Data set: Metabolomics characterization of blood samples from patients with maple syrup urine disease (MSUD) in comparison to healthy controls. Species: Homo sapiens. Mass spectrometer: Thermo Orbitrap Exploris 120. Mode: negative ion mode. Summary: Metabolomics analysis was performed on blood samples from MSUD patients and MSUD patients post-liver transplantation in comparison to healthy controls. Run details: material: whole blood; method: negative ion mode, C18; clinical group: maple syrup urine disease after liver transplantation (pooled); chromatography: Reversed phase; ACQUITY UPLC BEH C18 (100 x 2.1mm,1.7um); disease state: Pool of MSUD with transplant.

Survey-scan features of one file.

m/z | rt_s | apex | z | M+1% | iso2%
159.9392 | 54 | 3.8e5 | - | - | -
180.0666 | 54 | 1.5e5 | - | - | -
156.9909 | 54 | 1.8e5 | - | - | -
235.9663 | 54 | 6.0e4 | - | - | -
134.8947 | 55 | 4.2e5 | - | - | -
80.9168 | 55 | 6.6e5 | - | - | -
78.9189 | 55 | 5.9e5 | - | - | -
147.9589 | 55 | 1.7e5 | - | - | -
176.9703 | 55 | 1.3e5 | - | - | -
144.9235 | 55 | 9.7e4 | - | - | -
118.0159 | 55 | 8.4e4 | - | - | -
235.9815 | 55 | 5.8e4 | - | - | -
180.0666 | 56 | 3.8e5 | - | - | -
120.0316 | 56 | 3.7e5 | - | - | -
160.0377 | 56 | 2.0e5 | 1 | 8 | -
117.9287 | 56 | 4.3e5 | - | - | -
159.9392 | 57 | 3.9e5 | - | - | -
135.0313 | 57 | 1.6e5 | 1 | 10 | -
117.9287 | 57 | 3.9e5 | - | - | -
80.9168 | 57 | 6.6e5 | - | - | -
120.0316 | 57 | 3.6e5 | - | - | -
222.9556 | 57 | 1.4e5 | - | - | -
145.9651 | 57 | 5.8e4 | - | - | -
75.0088 | 58 | 9.1e4 | - | - | -
134.8947 | 58 | 3.6e5 | - | - | -
96.0203 | 58 | 5.7e4 | - | - | -
78.9189 | 58 | 6.3e5 | - | - | -
159.9392 | 58 | 3.9e5 | 1 | 4 | -
115.0401 | 58 | 9.6e4 | - | - | -
89.0244 | 59 | 4.0e5 | - | - | -
147.9589 | 59 | 1.7e5 | - | - | -
114.9341 | 59 | 1.9e5 | - | - | -
80.9168 | 60 | 6.4e5 | - | - | -
225.1245 | 60 | 3.0e5 | - | - | -
66.0098 | 60 | 1.8e5 | - | - | -
235.9673 | 60 | 5.9e4 | - | - | -
117.9287 | 60 | 3.9e5 | - | - | -
120.0316 | 60 | 3.7e5 | - | - | -
166.9937 | 60 | 1.4e5 | - | - | -
130.9649 | 60 | 8.2e4 | - | - | -
121.0296 | 60 | 5.7e4 | - | - | -
80.9168 | 61 | 6.5e5 | - | - | -
174.9547 | 61 | 2.8e5 | - | - | -
235.9672 | 61 | 6.9e4 | - | - | -
187.0099 | 62 | 1.1e5 | - | - | -
89.0244 | 62 | 4.0e5 | - | - | -
159.9392 | 62 | 3.4e5 | - | - | -
134.8947 | 62 | 3.1e5 | - | - | -
174.9550 | 62 | 2.7e5 | - | - | -
147.9589 | 63 | 1.6e5 | - | - | -
78.9189 | 63 | 6.5e5 | - | - | -
120.0316 | 63 | 3.4e5 | - | - | -
80.9168 | 64 | 6.5e5 | - | - | -
134.8947 | 64 | 2.8e5 | - | - | -
117.9287 | 64 | 3.9e5 | - | - | -
89.0244 | 64 | 3.7e5 | - | - | -
89.0244 | 65 | 3.9e5 | - | - | -
127.0013 | 66 | 2.1e5 | - | - | -
207.9424 | 66 | 6.0e4 | - | - | -
115.0401 | 66 | 1.1e5 | - | - | -
160.0377 | 66 | 1.8e5 | - | - | -
114.9341 | 66 | 1.7e5 | - | - | -
121.0296 | 67 | 5.4e4 | - | - | -
89.0244 | 67 | 3.7e5 | - | - | -
120.0316 | 67 | 3.5e5 | - | - | -
312.8229 | 67 | 6.5e4 | - | - | -
93.0207 | 68 | 2.3e5 | 1 | 5 | -
237.9779 | 68 | 9.2e4 | - | - | -
134.8946 | 68 | 2.1e5 | - | - | -
191.9838 | 68 | 1.0e5 | - | - | -
127.0013 | 68 | 1.7e5 | - | - | -
176.9703 | 68 | 1.5e5 | - | - | -
159.9392 | 69 | 2.8e5 | - | - | -
176.9501 | 69 | 1.2e5 | - | - | -
135.0431 | 70 | 1.0e5 | - | - | -
89.0244 | 70 | 3.9e5 | - | - | -
117.9287 | 70 | 3.5e5 | - | - | -
160.0377 | 70 | 2.0e5 | - | - | -
127.0013 | 71 | 1.9e5 | - | - | -
117.9287 | 71 | 3.4e5 | - | - | -
118.9269 | 72 | 9.1e4 | - | - | -
78.9189 | 72 | 6.6e5 | - | - | -
159.9392 | 72 | 2.6e5 | 1 | 5 | -
160.0377 | 72 | 1.9e5 | - | - | -
129.0557 | 72 | 1.4e5 | - | - | -
89.0244 | 73 | 3.7e5 | - | - | -
225.1245 | 73 | 2.9e5 | - | - | -
141.0169 | 74 | 7.1e5 | - | - | -
134.8947 | 74 | 1.7e5 | - | - | -
117.9287 | 74 | 3.5e5 | - | - | -
134.8947 | 75 | 1.5e5 | - | - | -
129.0557 | 75 | 1.3e5 | - | - | -
147.9589 | 75 | 1.5e5 | - | - | -
89.0244 | 76 | 3.8e5 | - | - | -
127.0013 | 76 | 1.8e5 | - | - | -
160.0377 | 76 | 1.9e5 | - | - | -
240.9685 | 76 | 8.7e4 | - | - | -
235.9663 | 76 | 5.6e4 | - | - | -
164.0717 | 77 | 2.7e5 | - | - | -
161.0218 | 77 | 8.7e4 | - | - | -
